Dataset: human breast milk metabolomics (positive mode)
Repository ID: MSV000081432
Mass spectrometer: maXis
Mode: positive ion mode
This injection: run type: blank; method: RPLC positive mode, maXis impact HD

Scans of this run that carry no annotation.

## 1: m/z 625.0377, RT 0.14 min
247.933|2%
274.929|2%
287.948|2%
288.933|2%
289.946|2%
290.930|2%
329.955|2%
331.953|4%
351.959|2%
393.969|4%
413.979|3%
414.974|1%
415.971|3%
455.987|4%
457.982|2%
475.992|4%
477.989|6%
540.005|16%
541.008|4%
558.017|5%
622.029|100%
623.031|33%

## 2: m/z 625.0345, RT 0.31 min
125.991|2%
267.939|1%
287.946|2%
289.943|2%
290.928|2%
329.955|2%
331.954|3%
351.963|2%
393.971|5%
413.977|3%
415.973|2%
455.988|4%
457.986|2%
475.994|5%
477.988|6%
478.987|2%
540.005|15%
541.008|2%
558.016|6%
559.021|2%
622.029|100%
623.031|34%

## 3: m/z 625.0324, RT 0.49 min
125.991|2%
247.933|2%
274.932|2%
287.948|2%
289.944|3%
290.929|2%
331.953|4%
351.961|3%
393.971|6%
395.967|2%
413.976|4%
415.970|3%
455.987|4%
457.986|2%
475.992|6%
477.989|7%
478.988|2%
540.006|17%
541.009|5%
558.016|5%
622.029|100%
623.032|35%

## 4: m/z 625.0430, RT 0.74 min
245.936|2%
274.934|1%
287.947|1%
290.928|2%
291.942|1%
331.954|2%
351.959|2%
373.965|2%
393.971|4%
411.980|2%
413.976|3%
415.970|2%
455.986|2%
457.984|1%
475.992|4%
477.991|6%
540.005|14%
541.014|2%
558.016|5%
559.015|2%
622.029|100%
623.031|29%

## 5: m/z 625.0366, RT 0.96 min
245.938|1%
269.937|1%
274.932|1%
287.947|2%
289.945|2%
290.926|1%
331.954|3%
351.958|2%
393.968|3%
413.977|2%
415.971|2%
455.985|3%
475.992|4%
477.989|8%
478.990|1%
540.007|13%
541.007|4%
558.015|6%
559.019|2%
622.029|100%
622.108|2%
623.032|36%

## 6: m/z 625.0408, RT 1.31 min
125.992|2%
269.936|2%
289.945|2%
290.930|2%
331.954|4%
351.960|2%
393.971|4%
413.976|4%
415.972|4%
455.986|5%
456.983|2%
457.982|2%
475.993|3%
476.995|2%
477.988|8%
478.989|2%
540.005|19%
541.008|5%
558.016|5%
559.018|2%
622.029|100%
623.031|35%

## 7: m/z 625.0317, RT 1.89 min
245.936|1%
247.931|1%
289.943|2%
290.933|1%
291.937|1%
311.947|1%
331.955|2%
349.966|2%
391.974|1%
393.970|4%
413.976|3%
415.972|2%
455.986|3%
475.992|4%
476.994|3%
477.988|6%
540.004|14%
541.009|4%
558.016|5%
559.019|1%
622.028|100%
623.032|35%

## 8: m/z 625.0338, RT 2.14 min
125.992|2%
267.940|2%
287.947|2%
289.943|2%
291.937|2%
309.949|1%
331.953|3%
351.959|3%
393.972|4%
413.975|3%
415.974|3%
455.988|3%
457.983|2%
475.995|6%
477.990|7%
478.993|2%
540.006|16%
541.006|5%
558.016|6%
559.021|1%
622.028|100%
623.031|37%

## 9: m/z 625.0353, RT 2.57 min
287.947|1%
289.940|2%
291.940|2%
331.954|3%
351.959|2%
353.954|1%
373.963|1%
393.968|5%
413.976|3%
415.972|3%
455.986|4%
456.989|1%
475.993|4%
477.987|6%
478.989|1%
540.007|15%
541.010|4%
558.016|6%
559.014|2%
622.029|100%
622.117|2%
623.031|33%

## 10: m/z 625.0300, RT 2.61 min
245.937|2%
269.936|2%
285.948|2%
289.945|2%
331.953|3%
333.950|2%
351.959|2%
353.955|3%
393.969|5%
413.976|4%
415.972|2%
416.959|2%
455.987|3%
457.981|2%
475.995|4%
477.989|6%
478.989|2%
540.007|13%
541.006|4%
558.016|8%
622.028|100%
623.031|28%

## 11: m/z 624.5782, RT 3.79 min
287.948|1%
290.930|1%
291.939|1%
331.951|3%
333.951|1%
351.958|2%
393.971|3%
413.979|3%
415.973|2%
455.987|3%
457.991|1%
475.993|3%
476.995|1%
477.989|5%
540.004|12%
541.011|2%
558.015|4%
622.029|100%
623.030|18%

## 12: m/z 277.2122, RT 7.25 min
80.023|14%
83.082|9%
108.925|8%
109.100|8%
116.061|7%
121.029|30%
131.090|8%
137.069|9%
148.911|8%
149.024|100%
150.027|10%
159.088|9%
159.115|10%
167.037|8%
173.056|7%
191.025|9%
200.943|7%
213.041|7%
215.118|7%
231.108|8%
234.066|8%
257.118|8%

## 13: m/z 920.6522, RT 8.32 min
97.105|37%
134.093|39%
135.114|50%
240.105|43%
255.105|37%
287.164|39%
301.137|100%
379.206|37%
382.064|45%
400.110|38%
432.895|38%
442.238|39%
459.309|40%
460.153|38%
466.803|39%
477.172|37%
489.821|39%
545.850|39%
594.835|42%
714.035|46%
778.371|44%
790.009|40%

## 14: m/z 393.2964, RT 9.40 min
61.933|5%
71.941|4%
101.080|5%
107.928|5%
121.025|7%
134.093|5%
135.040|5%
149.023|100%
150.027|21%
158.963|7%
167.034|8%
168.136|5%
184.889|7%
189.009|5%
190.902|5%
247.145|5%
281.120|5%
289.994|5%
332.218|4%
350.384|4%
391.209|6%
393.300|14%

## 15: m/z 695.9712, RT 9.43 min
87.043|88%
88.050|30%
102.100|24%
117.087|25%
138.972|24%
200.117|28%
203.127|100%
216.926|41%
261.025|25%
277.178|26%
316.698|29%
341.194|48%
399.232|56%
411.914|28%
417.247|30%
472.390|25%
527.135|26%
533.336|29%
675.442|52%
693.446|29%
693.464|49%
693.618|45%

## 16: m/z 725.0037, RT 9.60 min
87.047|100%
88.049|60%
107.967|38%
116.084|37%
145.088|79%
203.134|69%
206.147|35%
229.145|37%
233.177|50%
258.175|37%
261.171|55%
313.203|34%
319.217|46%
341.199|61%
349.270|40%
359.210|39%
417.255|47%
439.207|37%
534.346|42%
591.378|43%
662.444|56%
722.471|39%

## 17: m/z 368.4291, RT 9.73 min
97.101|9%
105.078|12%
109.101|9%
127.078|10%
128.071|12%
158.086|12%
161.097|19%
177.093|12%
184.890|24%
211.134|12%
226.083|12%
249.228|10%
268.269|19%
275.981|9%
285.147|11%
301.221|10%
310.265|10%
317.283|12%
321.906|10%
324.330|12%
356.216|10%
368.429|100%

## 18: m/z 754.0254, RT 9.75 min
87.046|100%
115.082|31%
117.092|34%
145.086|26%
184.891|29%
200.123|51%
203.131|44%
229.145|27%
231.084|24%
233.181|59%
272.200|24%
305.901|23%
311.327|24%
341.199|52%
354.154|24%
435.306|27%
507.714|25%
515.326|35%
531.387|27%
533.338|28%
649.421|24%
707.464|26%

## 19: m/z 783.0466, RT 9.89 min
87.047|100%
107.973|31%
117.095|47%
133.892|23%
134.938|26%
145.090|51%
147.015|28%
157.124|34%
200.126|45%
203.131|29%
226.953|45%
233.176|29%
319.745|23%
328.754|27%
417.253|52%
429.296|29%
475.283|39%
485.320|23%
650.434|42%
707.458|26%
734.002|25%
762.531|25%

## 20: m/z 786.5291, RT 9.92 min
87.047|79%
115.076|21%
133.993|21%
162.909|21%
200.123|20%
203.133|28%
205.158|19%
226.952|40%
247.099|21%
261.171|37%
333.239|21%
341.202|28%
417.258|25%
427.201|22%
433.009|20%
477.292|20%
480.982|20%
591.385|20%
763.046|35%
766.522|25%
783.531|21%
786.529|100%

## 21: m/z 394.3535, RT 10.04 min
90.978|1%
106.069|1%
109.952|1%
110.884|1%
134.099|20%
135.102|2%
149.027|1%
150.069|1%
158.971|2%
172.098|1%
184.894|2%
206.193|1%
277.172|1%
282.228|1%
306.381|1%
322.257|5%
323.266|3%
324.276|1%
336.278|1%
375.390|1%
379.329|1%
394.353|100%

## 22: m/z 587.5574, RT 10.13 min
107.969|3%
109.008|3%
131.069|3%
133.986|4%
139.068|4%
158.970|11%
192.943|3%
194.087|3%
213.016|4%
228.049|4%
233.174|4%
248.936|3%
249.922|4%
251.168|3%
252.897|3%
293.176|4%
372.368|3%
377.182|4%
385.243|3%
520.269|3%
584.865|3%
587.556|100%

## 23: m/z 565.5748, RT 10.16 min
80.907|10%
90.978|17%
158.967|22%
172.104|11%
207.104|10%
219.099|10%
226.955|49%
281.300|33%
281.915|15%
282.284|60%
283.284|45%
299.314|36%
309.136|10%
309.334|21%
310.316|100%
311.321|19%
312.999|11%
313.306|11%
325.211|11%
327.264|13%
327.345|11%
402.199|11%

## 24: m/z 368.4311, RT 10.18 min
90.985|6%
95.089|7%
104.011|7%
107.089|6%
109.106|6%
147.100|7%
158.973|7%
163.002|7%
164.005|6%
164.160|7%
172.101|7%
175.081|7%
184.890|8%
192.940|6%
231.036|6%
252.879|6%
281.204|7%
282.169|6%
282.199|6%
322.235|7%
356.214|6%
368.430|100%

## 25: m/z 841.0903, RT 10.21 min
87.045|72%
101.064|22%
115.077|22%
121.076|19%
145.088|34%
175.140|34%
176.137|31%
200.124|55%
203.132|100%
226.954|33%
229.141|22%
230.160|23%
258.166|20%
261.174|76%
298.974|27%
336.397|20%
349.264|20%
406.200|21%
591.377|20%
707.464|22%
738.156|20%
838.567|37%

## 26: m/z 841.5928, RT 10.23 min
87.045|86%
108.074|28%
115.082|25%
157.126|43%
175.137|36%
186.123|23%
200.123|68%
203.133|100%
204.135|30%
221.155|23%
226.952|39%
227.207|24%
229.156|27%
261.174|42%
269.959|25%
341.200|28%
417.252|34%
476.294|28%
573.378|31%
591.383|34%
765.509|32%
803.136|29%

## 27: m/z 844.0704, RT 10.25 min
87.047|45%
145.089|11%
146.094|7%
148.984|12%
158.968|7%
200.124|20%
203.134|18%
204.133|12%
206.144|8%
212.141|9%
216.925|8%
243.948|9%
261.175|12%
280.096|8%
341.197|10%
345.233|7%
400.255|10%
415.171|7%
533.333|7%
591.378|9%
707.465|11%
844.070|100%

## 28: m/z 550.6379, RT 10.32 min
80.948|10%
107.968|24%
162.998|11%
177.115|11%
208.101|10%
216.924|11%
219.102|12%
231.214|10%
237.112|12%
261.168|11%
281.000|10%
285.820|11%
298.348|15%
299.204|11%
311.097|12%
321.173|12%
355.008|10%
387.326|10%
461.808|10%
530.344|10%
548.316|11%
550.638|100%

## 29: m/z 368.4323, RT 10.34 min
85.101|9%
95.098|9%
99.096|8%
101.076|8%
107.087|8%
107.967|9%
135.001|9%
149.028|11%
158.976|9%
163.001|12%
164.035|7%
231.103|10%
248.166|8%
268.211|9%
268.266|13%
279.098|8%
283.272|7%
286.937|7%
293.156|9%
325.215|8%
356.204|9%
368.431|100%

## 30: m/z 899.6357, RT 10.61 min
52.894|26%
87.047|100%
117.095|36%
145.088|40%
175.137|43%
200.125|56%
203.132|60%
233.179|50%
244.170|24%
261.175|37%
287.193|39%
287.685|39%
341.195|33%
342.204|36%
359.205|28%
362.932|38%
399.234|24%
574.390|28%
591.372|37%
621.424|23%
631.409|26%
649.435|31%

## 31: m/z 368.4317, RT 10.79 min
112.888|7%
123.035|5%
163.003|9%
172.106|7%
184.886|6%
187.069|5%
197.096|6%
208.070|5%
225.015|5%
231.889|6%
232.104|6%
237.109|5%
243.131|5%
243.184|6%
269.121|5%
302.183|6%
307.196|6%
324.324|16%
327.235|7%
353.347|6%
366.177|5%
368.432|100%

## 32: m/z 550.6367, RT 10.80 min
81.072|12%
107.971|12%
123.082|11%
148.056|14%
148.985|14%
152.877|12%
163.011|15%
197.088|11%
221.009|12%
231.212|13%
243.949|11%
254.262|13%
283.155|12%
294.929|11%
298.344|11%
343.224|17%
413.298|12%
449.116|14%
480.360|14%
516.104|12%
547.343|14%
550.638|100%

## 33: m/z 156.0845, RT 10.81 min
80.048|7%
97.086|9%
104.056|6%
112.873|6%
117.068|5%
121.092|7%
127.059|6%
128.060|14%
129.070|6%
130.072|7%
142.071|6%
144.076|6%
154.069|14%
154.138|7%
156.084|100%

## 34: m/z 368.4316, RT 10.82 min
71.090|11%
80.947|10%
90.976|8%
107.968|8%
123.119|8%
136.008|10%
138.055|8%
148.938|8%
148.990|10%
162.999|17%
163.079|10%
206.196|8%
216.963|8%
231.095|8%
269.274|9%
271.104|8%
275.131|8%
285.216|8%
324.337|9%
325.362|8%
350.215|8%
368.432|100%

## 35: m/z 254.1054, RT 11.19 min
51.960|11%
86.065|21%
86.962|9%
87.047|51%
90.978|12%
100.115|19%
101.063|54%
101.080|12%
112.080|42%
118.975|8%
121.105|8%
147.117|10%
161.103|10%
172.100|100%
173.100|9%
184.985|14%
185.086|11%
186.117|14%
189.053|8%
194.081|10%
196.112|9%
212.236|22%

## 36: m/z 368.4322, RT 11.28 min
90.980|11%
103.999|7%
119.087|8%
123.943|7%
129.991|11%
163.002|20%
165.111|10%
184.892|7%
184.981|10%
190.140|10%
190.902|8%
197.138|7%
201.138|8%
205.141|8%
217.118|8%
274.310|7%
279.152|10%
283.155|7%
309.175|9%
312.181|11%
324.335|10%
368.432|100%

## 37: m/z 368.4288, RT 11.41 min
90.977|5%
105.007|7%
148.981|5%
163.001|6%
165.129|5%
179.144|5%
188.992|5%
199.177|6%
200.014|4%
201.047|4%
215.183|5%
234.164|5%
237.167|4%
240.189|4%
255.131|5%
268.269|11%
295.150|6%
301.175|4%
321.165|4%
322.724|5%
324.331|9%
368.431|100%

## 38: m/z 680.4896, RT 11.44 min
269.970|5%
305.004|5%
318.225|6%
363.176|6%
438.182|5%
439.144|5%
439.211|30%
440.215|6%
475.309|6%
495.273|92%
496.278|46%
551.336|100%
552.337|45%
553.349|9%
607.398|68%
608.404|28%
609.410|14%
663.463|60%
664.461|26%
665.462|9%
677.415|12%
678.437|6%

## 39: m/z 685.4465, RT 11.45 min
101.060|1%
127.972|1%
157.103|1%
249.106|1%
275.164|1%
319.209|1%
385.744|1%
412.979|1%
422.048|1%
462.804|1%
472.303|1%
481.833|1%
495.274|1%
497.282|1%
552.342|1%
553.341|1%
608.411|1%
609.406|1%
614.990|1%
665.473|1%
682.351|1%
685.447|100%

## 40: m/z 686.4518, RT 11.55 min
87.048|44%
99.084|18%
154.071|17%
158.968|17%
169.089|19%
175.131|20%
188.010|19%
226.960|25%
243.950|20%
247.130|17%
255.147|20%
394.242|18%
413.257|18%
451.282|22%
545.381|18%
617.420|17%
617.460|17%
621.467|17%
655.426|19%
678.461|17%
684.466|19%
686.449|100%

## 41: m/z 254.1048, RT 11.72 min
46.057|13%
53.004|12%
82.906|14%
85.945|11%
87.046|100%
95.088|10%
101.065|34%
111.031|12%
112.077|18%
120.083|13%
126.097|11%
160.092|10%
169.089|11%
172.100|77%
173.101|29%
174.105|10%
180.079|10%
184.082|17%
186.113|20%
186.139|11%
212.241|20%
252.244|11%

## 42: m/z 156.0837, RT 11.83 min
55.981|7%
77.039|12%
85.932|7%
97.052|10%
104.051|9%
107.987|6%
115.062|12%
127.058|8%
128.063|16%
130.065|8%
143.056|10%
145.072|7%
146.074|7%
154.069|11%
156.085|100%

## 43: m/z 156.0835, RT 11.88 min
77.038|5%
86.061|12%
96.050|9%
103.054|8%
104.049|8%
105.027|6%
118.913|6%
126.112|7%
127.054|8%
128.067|17%
129.072|8%
130.065|10%
143.071|7%
145.069|11%
148.816|5%
154.067|16%
154.103|8%
156.083|100%

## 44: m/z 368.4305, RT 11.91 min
80.948|9%
121.069|13%
148.990|8%
153.102|8%
162.999|15%
166.152|8%
184.889|11%
191.913|9%
199.078|8%
213.015|18%
221.254|10%
226.983|8%
231.065|7%
254.087|7%
255.133|9%
299.172|9%
301.173|8%
303.166|14%
323.166|10%
324.325|12%
358.062|9%
368.430|100%

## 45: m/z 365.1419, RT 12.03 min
90.979|41%
95.078|31%
121.103|32%
135.005|59%
145.074|28%
158.967|100%
161.022|42%
163.000|91%
172.102|35%
173.024|34%
184.983|27%
187.038|31%
213.053|32%
231.092|48%
238.128|34%
240.262|29%
241.144|27%
245.195|30%
317.223|28%
329.316|28%
363.148|48%
363.294|33%

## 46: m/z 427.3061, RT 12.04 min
90.977|20%
91.053|13%
106.074|14%
120.990|15%
158.969|39%
186.117|17%
199.092|14%
205.049|15%
208.924|15%
226.952|24%
230.981|13%
287.266|14%
288.119|15%
293.168|15%
343.234|20%
344.169|15%
357.235|20%
390.166|16%
425.238|19%
425.296|26%
425.367|15%
427.309|100%

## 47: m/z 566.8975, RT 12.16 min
90.980|17%
92.126|13%
111.087|13%
140.101|10%
158.966|43%
159.999|10%
162.916|11%
162.999|11%
175.962|10%
177.019|20%
213.015|11%
226.954|100%
227.004|12%
276.113|11%
283.300|12%
297.124|10%
299.202|14%
327.231|10%
362.938|10%
364.909|12%
413.264|12%
563.388|12%

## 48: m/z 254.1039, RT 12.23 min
87.046|100%
100.075|6%
101.064|6%
112.074|15%
126.092|5%
130.087|5%
137.099|5%
140.101|5%
172.101|71%
172.131|8%
173.104|13%
174.101|7%
183.103|10%
184.078|5%
184.980|5%
186.114|7%
194.092|5%
194.123|5%
196.116|6%
212.241|6%
213.108|5%
225.136|11%

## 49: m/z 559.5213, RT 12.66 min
148.984|9%
149.012|3%
158.968|3%
193.091|5%
198.994|3%
200.956|3%
216.969|3%
226.046|4%
237.108|4%
241.103|4%
272.133|3%
285.119|3%
287.130|3%
289.006|5%
312.217|3%
313.198|3%
314.254|4%
330.275|3%
350.998|4%
359.201|3%
557.440|5%
559.521|100%

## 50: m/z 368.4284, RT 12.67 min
81.075|11%
111.118|10%
116.056|8%
148.982|9%
163.001|24%
172.099|8%
203.072|8%
231.990|8%
235.052|9%
255.152|9%
283.260|8%
285.146|10%
285.220|9%
295.151|8%
301.217|11%
306.247|10%
324.324|18%
327.228|8%
328.230|8%
341.143|8%
366.209|9%
368.431|100%

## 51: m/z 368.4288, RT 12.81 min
59.990|5%
90.976|6%
126.979|4%
148.981|6%
154.092|4%
162.999|15%
163.149|5%
164.003|4%
172.102|7%
184.890|5%
184.985|5%
191.066|4%
213.055|4%
214.133|5%
227.093|5%
231.064|4%
283.146|5%
284.184|4%
285.116|4%
299.087|5%
301.099|7%
368.428|100%

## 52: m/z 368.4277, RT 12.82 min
60.986|10%
90.979|11%
132.989|10%
135.005|12%
135.122|10%
148.980|15%
154.087|11%
163.001|19%
177.016|11%
177.124|9%
198.995|9%
230.989|9%
231.093|11%
243.132|9%
295.144|11%
301.137|11%
309.169|10%
309.840|10%
324.332|17%
327.231|14%
356.225|12%
368.427|100%

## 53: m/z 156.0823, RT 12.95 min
78.035|13%
96.082|9%
102.069|9%
110.965|11%
120.080|8%
128.068|11%
128.092|13%
129.070|11%
130.066|9%
154.068|15%
154.147|16%
156.083|100%

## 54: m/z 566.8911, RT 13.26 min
90.976|19%
133.103|13%
155.038|12%
158.966|51%
162.994|19%
200.955|18%
216.922|13%
226.954|100%
243.113|13%
244.998|13%
259.122|14%
261.164|20%
277.113|14%
295.153|13%
299.310|13%
300.360|14%
302.313|14%
311.338|13%
312.332|14%
343.224|14%
348.966|14%
475.274|16%

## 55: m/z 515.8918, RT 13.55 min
90.978|36%
107.083|17%
107.969|29%
118.971|16%
132.995|19%
148.985|20%
158.965|100%
161.027|16%
162.993|16%
163.011|19%
165.056|22%
172.978|17%
175.953|34%
177.016|31%
213.015|19%
226.955|52%
245.114|19%
269.003|18%
315.188|35%
471.339|19%
512.832|17%
513.423|18%

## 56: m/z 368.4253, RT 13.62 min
101.059|8%
121.064|11%
121.085|9%
123.042|8%
135.008|9%
141.095|10%
162.998|14%
168.013|9%
171.098|8%
180.165|8%
184.892|9%
203.107|11%
209.074|9%
213.022|8%
217.074|10%
232.983|9%
298.901|8%
302.002|9%
308.150|8%
327.228|21%
356.240|8%
368.427|100%

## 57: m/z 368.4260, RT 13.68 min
90.980|9%
135.001|15%
135.018|10%
137.058|9%
147.001|11%
148.986|21%
158.969|10%
163.000|25%
163.041|10%
165.009|11%
181.049|13%
199.079|10%
201.050|9%
216.986|13%
217.084|9%
230.993|9%
231.054|9%
231.100|10%
248.127|14%
282.084|11%
327.222|11%
368.428|100%

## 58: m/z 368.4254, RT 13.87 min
87.092|2%
101.061|3%
125.026|2%
129.990|2%
148.982|2%
155.107|2%
162.998|3%
171.036|2%
178.100|2%
203.907|3%
228.072|2%
240.102|2%
247.095|3%
268.265|6%
283.086|2%
324.324|2%
327.237|2%
328.238|3%
340.194|3%
348.281|2%
356.215|3%
368.425|100%

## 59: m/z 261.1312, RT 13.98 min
91.058|12%
120.055|12%
132.056|11%
133.063|13%
135.077|14%
142.076|15%
147.078|13%
161.095|23%
164.108|12%
165.101|15%
172.077|11%
178.127|12%
179.112|11%
186.118|12%
189.092|20%
190.124|14%
204.097|11%
215.162|14%
219.178|13%
221.157|12%
259.111|13%
261.130|100%
